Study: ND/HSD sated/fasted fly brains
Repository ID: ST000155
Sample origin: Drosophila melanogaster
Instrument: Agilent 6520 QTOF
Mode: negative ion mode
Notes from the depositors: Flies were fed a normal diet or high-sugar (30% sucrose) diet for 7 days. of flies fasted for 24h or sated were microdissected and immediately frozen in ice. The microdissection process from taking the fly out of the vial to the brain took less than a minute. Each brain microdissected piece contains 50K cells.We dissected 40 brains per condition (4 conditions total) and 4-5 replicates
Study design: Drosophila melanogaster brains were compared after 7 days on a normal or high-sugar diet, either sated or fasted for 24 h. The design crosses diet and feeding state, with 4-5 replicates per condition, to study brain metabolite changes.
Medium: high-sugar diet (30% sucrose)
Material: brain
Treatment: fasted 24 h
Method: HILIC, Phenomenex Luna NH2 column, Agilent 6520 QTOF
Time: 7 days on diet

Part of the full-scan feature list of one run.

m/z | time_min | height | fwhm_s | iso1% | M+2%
625.557 | 1.93 | 3.4e3 | 30 | - | -
651.603 | 1.97 | 2.6e3 | 28 | - | -
623.571 | 1.98 | 4.5e3 | 27 | - | -
591.582 | 2.02 | 4.1e3 | 24 | - | -
537.508 | 2.02 | 2.3e3 | 19 | - | -
592.578 | 2.03 | 2.7e3 | 25 | - | -
396.347 | 2.03 | 2.1e3 | 32 | - | -
223.028 | 2.05 | 2.4e3 | 50 | - | -
563.551 | 2.07 | 6.7e3 | 25 | - | -
564.539 | 2.08 | 1.2e4 | 25 | 39 | 21
627.557 | 2.10 | 8.3e3 | 30 | - | -
536.508 | 2.10 | 5.5e3 | 28 | - | -
535.519 | 2.10 | 4.4e3 | 24 | - | -
388.274 | 2.10 | 2.4e3 | 37 | - | -
600.516 | 2.12 | 2.3e4 | 30 | 53 | -
377.220 | 2.12 | 5.5e3 | 31 | - | -
391.251 | 2.12 | 2.3e3 | 34 | - | -
165.040 | 2.12 | 2.1e3 | 34 | - | -
599.527 | 2.13 | 1.3e4 | 30 | - | -
572.485 | 2.13 | 1.0e4 | 31 | - | -
393.215 | 2.13 | 4.5e3 | 40 | - | -
699.495 | 2.13 | 3.0e3 | 36 | - | -
366.337 | 2.13 | 2.2e3 | 30 | - | -
294.243 | 2.15 | 1.6e4 | 39 | 25 | -
571.495 | 2.15 | 7.5e3 | 30 | - | -
573.489 | 2.15 | 6.2e3 | 31 | - | -
372.278 | 2.15 | 5.9e3 | 41 | 29 | -
628.554 | 2.15 | 5.5e3 | 30 | - | -
574.488 | 2.15 | 5.4e3 | 32 | 37 | 23
308.294 | 2.15 | 5.3e3 | 32 | 28 | -
253.217 | 2.15 | 5.1e3 | 29 | - | -
629.555 | 2.15 | 4.3e3 | 28 | 61 | -
598.510 | 2.15 | 2.8e3 | 32 | - | -
711.306 | 2.15 | 2.7e3 | 24 | 51 | -
379.220 | 2.15 | 2.4e3 | 33 | - | -
336.327 | 2.17 | 3.8e4 | 27 | 26 | -
296.259 | 2.17 | 2.5e4 | 36 | 22 | 14
279.250 | 2.17 | 2.0e4 | 30 | - | -
602.518 | 2.17 | 1.1e4 | 31 | 39 | 16
253.092 | 2.17 | 3.3e3 | 36 | - | -
282.277 | 2.18 | 3.7e4 | 28 | - | -
292.227 | 2.18 | 1.5e4 | 30 | - | -
276.233 | 2.18 | 5.4e3 | 36 | - | -
697.476 | 2.18 | 2.8e3 | 39 | - | -
700.499 | 2.18 | 2.1e3 | 17 | - | -
300.270 | 2.20 | 1.8e4 | 30 | 22 | -
310.238 | 2.20 | 5.1e3 | 39 | - | -
255.240 | 2.20 | 4.0e3 | 25 | - | -
280.265 | 2.22 | 6.7e5 | 29 | 19 | -
205.159 | 2.22 | 1.3e4 | 36 | 18 | -
278.248 | 2.23 | 8.9e4 | 29 | - | -
391.201 | 2.23 | 3.1e3 | 37 | - | -
290.212 | 2.23 | 3.0e3 | 35 | - | -
424.330 | 2.23 | 2.4e3 | 36 | - | -
308.223 | 2.28 | 2.4e3 | 48 | 28 | -
254.248 | 2.30 | 1.0e4 | 28 | - | -
150.933 | 2.30 | 7.6e3 | 32 | - | -
283.279 | 2.30 | 7.3e3 | 35 | - | -
152.930 | 2.30 | 5.4e3 | 31 | - | -
293.231 | 2.30 | 3.8e3 | 29 | - | -
423.326 | 2.32 | 6.0e3 | 35 | - | -
374.289 | 2.35 | 2.4e3 | 39 | - | -
334.234 | 2.40 | 2.0e3 | 30 | - | -
332.232 | 2.42 | 5.3e3 | 31 | - | -
330.222 | 2.42 | 3.7e3 | 29 | - | -
421.155 | 2.42 | 3.4e3 | 29 | - | -
346.215 | 2.42 | 2.6e3 | 32 | - | -
348.229 | 2.43 | 4.7e3 | 32 | - | -
350.241 | 2.43 | 3.9e3 | 30 | - | -
123.012 | 2.43 | 2.4e3 | 17 | - | -
355.168 | 2.43 | 2.1e3 | 10 | - | -
312.253 | 2.45 | 7.0e3 | 37 | 22 | -
314.269 | 2.45 | 4.9e3 | 12 | 26 | -
364.224 | 2.45 | 2.8e3 | 32 | - | -
119.036 | 2.47 | 3.0e4 | 27 | - | -
1033.988 | 2.47 | 7.6e3 | 27 | 23 | -
178.086 | 2.47 | 3.8e3 | 15 | - | -
186.972 | 2.47 | 3.7e3 | 23 | - | -
143.107 | 2.47 | 2.8e3 | 33 | 15 | -
969.000 | 2.47 | 2.8e3 | 17 | 17 | -
385.179 | 2.47 | 2.5e3 | 29 | - | -
199.147 | 2.48 | 4.4e3 | 15 | - | -
232.923 | 2.48 | 2.7e3 | 11 | - | -
174.955 | 2.48 | 2.3e3 | 14 | - | -
115.076 | 2.50 | 3.0e3 | 17 | - | -
328.248 | 2.50 | 2.7e3 | 16 | 30 | -
727.993 | 2.50 | 2.1e3 | 16 | 19 | -
311.203 | 2.52 | 6.2e3 | 8 | - | -
966.997 | 2.55 | 7.2e4 | 16 | 19 | -
966.000 | 2.55 | 6.4e4 | 17 | - | -
955.972 | 2.55 | 3.9e4 | 17 | 21 | 36
982.992 | 2.55 | 2.1e4 | 17 | 23 | -
996.011 | 2.55 | 2.0e4 | 22 | 22 | 6
999.920 | 2.55 | 1.9e4 | 27 | 20 | 91
1015.983 | 2.55 | 6.0e3 | 17 | 31 | 14
1041.041 | 2.55 | 3.8e3 | 154 | - | -
482.327 | 2.57 | 2.9e3 | 8 | 37 | -
235.180 | 2.58 | 5.9e3 | 10 | - | -
820.576 | 2.60 | 1.1e4 | 7 | 42 | 18
794.550 | 2.60 | 5.0e3 | 6 | 37 | 19
766.523 | 2.60 | 2.5e3 | 7 | 43 | -
233.154 | 2.62 | 2.8e4 | 5 | 18 | -
1040.038 | 2.62 | 1.4e4 | 192 | - | -
819.581 | 2.62 | 1.3e4 | 5 | - | -
303.200 | 2.62 | 3.2e3 | 8 | 20 | -
278.175 | 2.62 | 3.1e3 | 8 | - | -
764.532 | 2.62 | 2.7e3 | 6 | - | -
264.160 | 2.63 | 3.4e4 | 11 | 17 | 3
816.571 | 2.63 | 2.8e4 | 6 | 49 | -
842.584 | 2.63 | 1.8e4 | 6 | 49 | -
790.555 | 2.63 | 1.2e4 | 7 | 33 | -
840.573 | 2.63 | 1.0e4 | 6 | 58 | -
814.557 | 2.63 | 9.1e3 | 6 | - | -
845.598 | 2.63 | 6.7e3 | 6 | - | -
788.543 | 2.63 | 4.9e3 | 7 | 45 | -
578.344 | 2.67 | 2.0e4 | 6 | 28 | 103
176.071 | 2.67 | 1.5e4 | 7 | 12 | -
582.351 | 2.67 | 1.0e4 | 6 | 27 | 23
433.235 | 2.67 | 3.7e3 | 6 | 32 | -
435.250 | 2.67 | 3.3e3 | 7 | 25 | -
409.233 | 2.67 | 2.5e3 | 7 | - | -
614.313 | 2.67 | 2.3e3 | 7 | - | -
576.330 | 2.67 | 2.2e3 | 6 | - | -
554.333 | 2.68 | 1.7e4 | 5 | 31 | 58
552.329 | 2.68 | 1.4e4 | 6 | 31 | -
435.247 | 2.68 | 2.2e3 | 9 | 38 | -
528.289 | 2.68 | 2.1e3 | 6 | 34 | -
192.066 | 2.70 | 4.6e3 | 9 | - | -
564.343 | 2.73 | 8.2e3 | 6 | 41 | -
248.972 | 2.73 | 3.8e3 | 11 | - | -
695.310 | 2.78 | 4.9e3 | 5 | - | -
728.560 | 2.83 | 7.8e5 | 7 | 42 | 17
756.589 | 2.83 | 2.9e4 | 7 | 50 | 17
754.574 | 2.83 | 2.2e4 | 7 | 52 | -
772.582 | 2.83 | 3.7e3 | 7 | 41 | -
742.539 | 2.85 | 8.7e5 | 7 | 43 | 26
726.545 | 2.85 | 5.3e5 | 7 | 45 | -
702.543 | 2.85 | 5.0e4 | 7 | 44 | 14
770.569 | 2.85 | 8.6e3 | 8 | 48 | -
768.554 | 2.85 | 4.5e3 | 8 | 50 | -
740.524 | 2.87 | 6.2e5 | 6 | 43 | -
716.522 | 2.87 | 3.4e5 | 7 | 39 | 13
738.508 | 2.87 | 2.9e5 | 7 | 43 | -
700.526 | 2.87 | 1.6e4 | 8 | 43 | -
720.503 | 2.87 | 1.1e4 | 7 | 38 | -
698.512 | 2.87 | 1.0e4 | 7 | 40 | -
279.233 | 2.87 | 9.7e3 | 8 | - | -
724.523 | 2.87 | 5.9e3 | 7 | 54 | -
722.511 | 2.87 | 5.9e3 | 7 | 41 | -
277.216 | 2.87 | 4.5e3 | 8 | - | -
283.264 | 2.87 | 2.2e3 | 34 | 20 | -
714.508 | 2.88 | 4.1e5 | 6 | 42 | -
712.492 | 2.88 | 1.6e5 | 7 | 45 | -
736.491 | 2.88 | 4.8e4 | 7 | 48 | -
734.476 | 2.88 | 8.8e3 | 7 | 42 | -
281.255 | 2.88 | 3.9e3 | 6 | - | -
688.491 | 2.90 | 3.8e4 | 7 | 39 | 24
686.475 | 2.90 | 1.9e4 | 7 | - | -
710.475 | 2.90 | 8.3e3 | 7 | 40 | -
687.488 | 2.90 | 7.8e3 | 4 | - | -
662.475 | 2.90 | 2.2e3 | 7 | - | -
660.460 | 2.92 | 4.5e3 | 7 | 40 | -
580.338 | 2.98 | 7.2e3 | 8 | 39 | 11
695.310 | 3.00 | 4.0e3 | 12 | 44 | -
635.410 | 3.00 | 4.0e3 | 9 | 56 | 15
473.305 | 3.05 | 7.0e3 | 8 | 39 | 10
281.265 | 3.05 | 3.8e3 | 21 | - | -
278.249 | 3.05 | 2.5e3 | 25 | - | -
687.544 | 3.08 | 8.1e4 | 13 | 43 | 24
583.366 | 3.12 | 3.0e3 | 12 | 44 | 15
685.528 | 3.13 | 8.5e3 | 15 | 46 | -
659.512 | 3.15 | 6.1e4 | 13 | 40 | 23
134.047 | 3.17 | 3.0e3 | 27 | - | -
555.335 | 3.18 | 4.6e3 | 10 | 38 | 17
657.497 | 3.20 | 1.5e4 | 13 | 40 | -
715.543 | 3.22 | 3.1e3 | 7 | - | -
631.481 | 3.23 | 2.8e4 | 12 | 41 | -
207.069 | 3.25 | 1.1e4 | 441 | 18 | -
194.938 | 3.25 | 2.2e3 | 141 | - | -
629.465 | 3.28 | 3.6e3 | 12 | 36 | -
603.449 | 3.28 | 2.2e3 | 10 | - | -
596.333 | 3.35 | 3.0e3 | 12 | - | -
494.362 | 3.35 | 2.3e3 | 11 | 26 | -
715.531 | 3.40 | 3.1e3 | 15 | - | -
466.330 | 3.45 | 2.5e4 | 12 | 27 | 5
480.308 | 3.47 | 5.3e4 | 13 | 26 | 5
500.275 | 3.50 | 2.8e3 | 14 | - | -
478.293 | 3.52 | 9.1e4 | 14 | 26 | -
281.251 | 3.52 | 4.2e3 | 14 | - | -
804.399 | 3.53 | 3.1e3 | 12 | 53 | 20
767.521 | 3.55 | 2.6e3 | 13 | - | -
476.277 | 3.58 | 1.0e5 | 13 | 26 | -
279.232 | 3.60 | 5.1e3 | 14 | - | -
452.277 | 3.62 | 3.9e4 | 14 | 24 | 5
474.261 | 3.62 | 2.4e4 | 14 | 25 | -
247.044 | 3.62 | 2.0e3 | 12 | - | -
498.259 | 3.63 | 3.3e3 | 14 | 32 | -
450.262 | 3.68 | 3.7e4 | 14 | 25 | -
704.558 | 3.70 | 3.2e3 | 23 | - | -
732.589 | 3.72 | 3.2e3 | 17 | 46 | 15
715.517 | 3.72 | 3.0e3 | 55 | - | -
253.216 | 3.72 | 2.1e3 | 15 | - | -
653.300 | 3.75 | 3.4e3 | 18 | 35 | 16
479.477 | 3.77 | 2.0e3 | 18 | - | -
424.244 | 3.78 | 2.8e3 | 13 | - | -
421.225 | 3.82 | 3.3e4 | 16 | 24 | 8
321.210 | 3.83 | 4.3e3 | 15 | 23 | -
488.291 | 3.85 | 3.6e3 | 15 | - | -
451.451 | 3.87 | 5.6e3 | 19 | 34 | -
465.304 | 3.87 | 2.3e3 | 15 | - | -
485.282 | 3.88 | 4.2e5 | 16 | 30 | 5
659.247 | 3.88 | 4.9e3 | 16 | 42 | 21
437.435 | 3.92 | 2.4e3 | 14 | 43 | -
307.194 | 3.93 | 2.9e3 | 15 | - | -
381.232 | 3.95 | 2.5e3 | 15 | 24 | -
773.531 | 3.97 | 1.6e4 | 21 | 39 | 17
337.205 | 3.97 | 3.2e3 | 17 | 17 | -
423.420 | 3.98 | 9.1e3 | 16 | 33 | 7
771.518 | 4.00 | 3.6e4 | 18 | 43 | -
769.502 | 4.02 | 2.0e4 | 17 | 49 | -
250.144 | 4.02 | 1.5e4 | 14 | - | -
747.515 | 4.02 | 1.5e4 | 18 | 40 | -
767.487 | 4.02 | 4.4e3 | 18 | 46 | -
717.513 | 4.02 | 2.5e3 | 8 | - | -
745.503 | 4.05 | 3.5e4 | 16 | 43 | -
293.179 | 4.07 | 2.4e4 | 14 | 19 | 6
251.147 | 4.07 | 2.4e3 | 15 | - | -
743.499 | 4.10 | 1.2e4 | 12 | - | -
409.405 | 4.10 | 2.8e3 | 17 | - | -
395.388 | 4.12 | 1.4e4 | 22 | 29 | 9
719.487 | 4.12 | 7.4e3 | 16 | 45 | 30
353.203 | 4.12 | 3.8e3 | 12 | - | -
717.493 | 4.12 | 2.7e3 | 12 | 46 | -
279.163 | 4.13 | 3.2e3 | 17 | 26 | -
309.174 | 4.15 | 4.3e3 | 11 | 19 | -
285.099 | 4.18 | 2.1e3 | 98 | - | -
339.199 | 4.22 | 1.7e4 | 18 | 26 | 8
248.972 | 4.22 | 6.2e3 | 99 | - | -
381.373 | 4.22 | 3.5e3 | 16 | 31 | -
744.531 | 4.22 | 3.1e3 | 5 | - | -
267.146 | 4.23 | 2.2e3 | 16 | 20 | -
393.373 | 4.25 | 8.6e3 | 18 | 28 | -
215.033 | 4.25 | 3.3e3 | 60 | 13 | -
265.147 | 4.28 | 3.4e4 | 17 | 14 | -
367.357 | 4.30 | 4.8e4 | 18 | 28 | 4
325.184 | 4.35 | 6.4e4 | 19 | 21 | 8
499.148 | 4.38 | 6.8e3 | 19 | 33 | -
353.341 | 4.42 | 3.7e3 | 18 | 26 | -
303.199 | 4.43 | 3.0e3 | 21 | 20 | -
365.341 | 4.43 | 2.3e3 | 20 | 29 | -
485.132 | 4.48 | 7.1e3 | 19 | 29 | 19
339.326 | 4.50 | 4.2e4 | 20 | 26 | -
311.168 | 4.52 | 6.3e4 | 19 | 20 | -
183.011 | 4.55 | 2.7e3 | 30 | - | -
208.934 | 4.57 | 2.4e3 | 62 | - | -
325.308 | 4.60 | 2.4e3 | 13 | 20 | -
285.098 | 4.62 | 2.2e3 | 16 | - | -
275.168 | 4.65 | 4.8e3 | 25 | - | -
258.920 | 4.65 | 2.1e3 | 312 | - | -
297.153 | 4.68 | 3.0e4 | 19 | 17 | 6
471.118 | 4.68 | 3.9e3 | 20 | - | -
336.897 | 4.68 | 2.1e3 | 114 | - | -
157.036 | 4.70 | 2.1e3 | 31 | - | -
130.087 | 4.72 | 6.1e3 | 40 | - | -
311.295 | 4.73 | 1.9e4 | 23 | 23 | 4
232.923 | 4.82 | 3.9e3 | 118 | - | -
309.279 | 4.87 | 2.7e3 | 21 | 29 | -
297.279 | 4.92 | 3.4e3 | 29 | - | -
376.217 | 4.95 | 2.2e3 | 31 | - | -
365.265 | 5.03 | 4.2e3 | 24 | 22 | -
283.264 | 5.05 | 1.2e6 | 23 | 19 | 2
379.251 | 5.05 | 2.8e4 | 24 | 27 | 13
281.248 | 5.20 | 2.6e5 | 24 | 19 | -
269.248 | 5.23 | 1.9e4 | 25 | - | -
377.234 | 5.23 | 6.1e3 | 25 | - | -
270.252 | 5.28 | 3.9e3 | 25 | - | -
864.562 | 5.32 | 3.5e3 | 31 | 29 | -
375.219 | 5.32 | 3.2e3 | 29 | - | -
861.547 | 5.35 | 6.4e4 | 34 | 41 | 16
353.216 | 5.37 | 2.7e3 | 29 | - | -
279.233 | 5.40 | 1.9e5 | 25 | 19 | -
351.220 | 5.42 | 2.0e4 | 29 | - | -
267.232 | 5.42 | 2.9e3 | 31 | - | -
255.233 | 5.43 | 8.7e5 | 26 | 16 | 2
337.235 | 5.43 | 2.9e3 | 34 | - | -
859.534 | 5.45 | 1.8e5 | 35 | 45 | -
278.221 | 5.45 | 9.7e3 | 27 | - | -
881.515 | 5.45 | 3.0e3 | 37 | 55 | -
352.223 | 5.47 | 5.0e3 | 32 | - | -
277.217 | 5.50 | 4.5e4 | 28 | - | -
857.519 | 5.52 | 1.4e5 | 37 | 47 | -
836.536 | 5.53 | 7.6e3 | 39 | 51 | -
879.500 | 5.53 | 2.8e3 | 40 | 57 | -
835.531 | 5.60 | 1.9e4 | 41 | - | -
253.217 | 5.62 | 9.8e4 | 32 | 18 | -
855.503 | 5.62 | 3.8e4 | 38 | 51 | -
833.518 | 5.63 | 4.5e4 | 38 | 47 | -
854.491 | 5.70 | 3.2e3 | 36 | - | -
349.205 | 5.70 | 2.7e3 | 30 | 24 | -
831.502 | 5.75 | 2.4e4 | 38 | 48 | -
241.217 | 5.75 | 1.0e4 | 36 | 20 | -
853.487 | 5.75 | 6.5e3 | 34 | - | -
809.513 | 5.75 | 2.9e3 | 36 | - | -
247.043 | 5.75 | 2.1e3 | 21 | - | -
807.502 | 5.80 | 1.2e4 | 38 | 47 | -
829.487 | 5.80 | 5.5e3 | 37 | 52 | -
248.972 | 5.85 | 5.7e3 | 125 | - | -
805.486 | 5.95 | 6.6e3 | 39 | - | -
227.202 | 6.02 | 6.4e5 | 37 | 15 | 2
324.191 | 6.02 | 3.6e3 | 34 | - | -
806.489 | 6.03 | 2.9e3 | 41 | - | -
323.189 | 6.08 | 1.7e4 | 35 | - | -
309.204 | 6.08 | 3.4e3 | 32 | 15 | -
325.184 | 6.08 | 2.8e3 | 40 | 30 | -
179.055 | 6.10 | 5.0e3 | 62 | 14 | -
282.083 | 6.25 | 2.3e3 | 53 | 18 | -
448.137 | 6.32 | 2.1e3 | 37 | 46 | -
225.185 | 6.33 | 6.6e3 | 43 | 22 | -
447.133 | 6.37 | 8.5e3 | 41 | - | -
621.099 | 6.38 | 3.7e3 | 36 | 32 | 18
203.082 | 6.40 | 3.7e3 | 33 | - | -
213.186 | 6.47 | 2.9e3 | 41 | - | -
194.938 | 6.53 | 2.2e3 | 54 | - | -
164.071 | 6.55 | 3.0e3 | 40 | - | -
114.056 | 6.60 | 9.6e3 | 48 | - | -
377.084 | 6.78 | 2.1e3 | 92 | - | -
200.173 | 6.87 | 5.1e3 | 37 | 16 | -
164.069 | 6.87 | 2.1e3 | 12 | - | -
199.170 | 7.02 | 3.7e4 | 37 | - | -
285.099 | 7.05 | 2.2e3 | 124 | - | -
210.921 | 7.15 | 2.1e3 | 92 | - | -
185.154 | 7.43 | 2.6e3 | 24 | - | -
210.923 | 7.50 | 2.1e3 | 56 | - | -
336.898 | 7.72 | 2.7e3 | 194 | - | -
339.228 | 7.80 | 9.8e3 | 17 | 24 | -
171.138 | 7.92 | 1.0e4 | 16 | 16 | -
157.123 | 8.35 | 4.4e4 | 11 | 11 | 1
207.011 | 8.52 | 3.8e3 | 10 | 17 | -
337.213 | 8.53 | 2.1e3 | 13 | 28 | -
247.045 | 8.57 | 2.4e3 | 121 | - | -
267.073 | 8.62 | 5.4e3 | 53 | - | -
143.107 | 8.68 | 1.0e4 | 10 | 10 | -
194.938 | 8.82 | 2.4e3 | 134 | - | -
599.319 | 8.83 | 5.3e3 | 12 | 31 | 10
208.934 | 8.87 | 2.7e3 | 191 | - | -
232.923 | 8.88 | 4.4e3 | 184 | - | -
585.340 | 8.90 | 2.8e3 | 10 | 27 | -
285.100 | 8.90 | 2.1e3 | 37 | - | -
597.303 | 8.95 | 1.2e4 | 15 | 32 | -
129.092 | 9.05 | 3.8e3 | 14 | 12 | -
816.574 | 9.07 | 9.4e3 | 11 | 40 | 17
814.559 | 9.08 | 1.8e4 | 10 | 47 | -
595.288 | 9.10 | 2.3e4 | 14 | 30 | -
812.544 | 9.10 | 1.0e4 | 10 | 52 | -
772.547 | 9.13 | 3.7e3 | 11 | 43 | -
770.533 | 9.17 | 2.2e3 | 11 | 53 | -
593.272 | 9.18 | 9.2e3 | 11 | 33 | -
810.525 | 9.18 | 4.8e3 | 13 | 48 | -
571.287 | 9.20 | 2.1e3 | 13 | - | -
824.483 | 9.22 | 4.2e3 | 12 | 47 | -
808.510 | 9.23 | 1.1e4 | 13 | 45 | -
699.495 | 9.23 | 2.1e3 | 13 | 52 | -
786.529 | 9.25 | 3.0e5 | 13 | 44 | -
806.493 | 9.28 | 9.2e3 | 14 | 46 | -
822.468 | 9.30 | 3.4e3 | 14 | 47 | -
784.513 | 9.32 | 2.8e5 | 13 | 43 | -
283.264 | 9.32 | 3.0e3 | 104 | 23 | -
697.480 | 9.33 | 2.5e3 | 12 | 40 | -
569.273 | 9.35 | 5.4e3 | 16 | - | -
804.478 | 9.37 | 9.2e3 | 16 | 50 | -
820.450 | 9.38 | 3.6e3 | 15 | 40 | -
772.517 | 9.38 | 2.5e3 | 13 | 42 | -
695.464 | 9.38 | 2.2e3 | 15 | 49 | -
782.497 | 9.40 | 3.0e5 | 13 | 43 | -
760.512 | 9.42 | 3.7e4 | 14 | 44 | 19
180.066 | 9.43 | 5.8e3 | 25 | 17 | -
780.482 | 9.47 | 3.2e5 | 13 | 45 | -
693.448 | 9.47 | 2.7e3 | 12 | 43 | -
758.497 | 9.48 | 5.9e4 | 13 | 43 | -
802.463 | 9.48 | 1.0e4 | 16 | 44 | -
778.467 | 9.52 | 1.6e5 | 12 | 45 | -
800.449 | 9.52 | 6.4e3 | 13 | 50 | -
818.438 | 9.52 | 4.0e3 | 15 | 54 | -
756.481 | 9.53 | 5.6e4 | 12 | 42 | -
816.424 | 9.55 | 3.0e3 | 13 | 47 | -
754.465 | 9.58 | 2.2e4 | 12 | 46 | -
732.481 | 9.58 | 7.5e3 | 12 | 41 | -
734.496 | 9.58 | 3.6e3 | 12 | - | -
730.465 | 9.63 | 5.0e3 | 12 | 46 | -
247.043 | 9.68 | 2.7e3 | 64 | - | -
248.972 | 9.72 | 3.6e3 | 105 | - | -
728.451 | 9.72 | 2.3e3 | 12 | 38 | -
208.934 | 9.80 | 3.3e3 | 53 | - | -
242.175 | 9.92 | 4.6e3 | 15 | 15 | -
194.939 | 9.92 | 2.3e3 | 116 | - | -
210.926 | 9.93 | 2.4e3 | 14 | - | -
249.023 | 10.13 | 2.9e3 | 18 | - | -
271.003 | 10.15 | 8.5e3 | 17 | 8 | -
286.976 | 10.15 | 2.9e3 | 15 | - | -
124.007 | 10.17 | 1.2e5 | 20 | 4 | 5
